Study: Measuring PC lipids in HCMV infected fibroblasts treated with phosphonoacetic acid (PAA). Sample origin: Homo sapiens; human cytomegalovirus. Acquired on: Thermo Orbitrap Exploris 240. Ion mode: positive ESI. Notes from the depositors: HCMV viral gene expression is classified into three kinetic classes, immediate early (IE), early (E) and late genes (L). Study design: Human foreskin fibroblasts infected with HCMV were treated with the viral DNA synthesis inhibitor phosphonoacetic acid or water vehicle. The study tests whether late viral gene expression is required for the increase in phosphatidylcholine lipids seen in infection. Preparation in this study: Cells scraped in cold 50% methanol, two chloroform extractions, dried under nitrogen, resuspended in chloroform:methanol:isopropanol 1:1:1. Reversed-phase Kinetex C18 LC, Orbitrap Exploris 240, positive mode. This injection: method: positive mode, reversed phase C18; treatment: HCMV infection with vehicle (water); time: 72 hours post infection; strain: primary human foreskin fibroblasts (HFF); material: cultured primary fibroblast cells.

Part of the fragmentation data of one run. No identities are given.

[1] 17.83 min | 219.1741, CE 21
163.0751	2
166.1673	3
172.9595	2
219.1743	100

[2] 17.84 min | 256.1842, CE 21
88.0758	1
125.1074	1
157.0793	1
194.0090	4
256.1841	100

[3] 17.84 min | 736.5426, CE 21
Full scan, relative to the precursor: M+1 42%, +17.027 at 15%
140.9808	3
153.8447	3
156.0144	3
166.8121	3
274.8289	3
335.3963	3
357.1776	3
495.2672	4
546.3841	3
549.4252	3
551.3284	11
607.3898	14
663.4542	16
736.5418	100

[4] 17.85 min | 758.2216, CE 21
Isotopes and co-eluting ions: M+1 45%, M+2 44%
149.0448	7
210.1620	3
221.0847	11
239.0943	6
281.0513	14
298.7524	3
299.0619	27
320.2484	3
341.0167	7
344.9737	3
355.0701	10
359.0287	19
395.2156	3
415.0356	14
429.0880	10
503.1057	9
504.0370	3
679.2867	3
747.7443	3
758.2218	100

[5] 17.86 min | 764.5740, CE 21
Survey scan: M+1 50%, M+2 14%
102.1276	100
764.5737	35

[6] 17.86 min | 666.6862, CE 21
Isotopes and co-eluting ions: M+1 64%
73.9139	5
85.9793	4
102.1277	100
158.9293	6
176.8439	5
195.7647	5
497.2699	6
553.3348	6
565.5666	16
610.3995	8
612.0824	5
666.6863	16

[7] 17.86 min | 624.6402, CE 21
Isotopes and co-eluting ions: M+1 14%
88.1121	100
140.0964	6
187.1370	7
221.0847	8
239.0947	6
268.2225	7
281.2961	7
295.1049	8
369.1218	6
483.8152	6
513.2546	10
565.5648	15
569.3213	7
624.6335	53

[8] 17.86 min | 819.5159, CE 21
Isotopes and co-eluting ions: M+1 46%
156.1749	100
164.8117	47
168.0209	55
240.0206	44
264.0427	52
442.4489	41
549.3983	59
810.2195	47

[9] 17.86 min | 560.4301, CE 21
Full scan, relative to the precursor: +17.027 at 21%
61.8962	55
102.1278	76
153.8444	59
170.1545	100
203.8022	57
264.1132	62

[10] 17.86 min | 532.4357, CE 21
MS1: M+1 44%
63.9810	18
141.0755	21
142.1228	100
526.0283	23

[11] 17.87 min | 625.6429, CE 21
88.1119	100
116.0982	18
152.1051	21
172.0203	20
194.9984	22
221.0850	24
239.0944	19
513.2565	55
538.5376	23
566.5706	38
625.6417	53

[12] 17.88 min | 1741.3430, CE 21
152.4122	83
161.7474	97
170.3698	81
237.8512	100
282.5830	91
543.9885	85
1020.4507	99
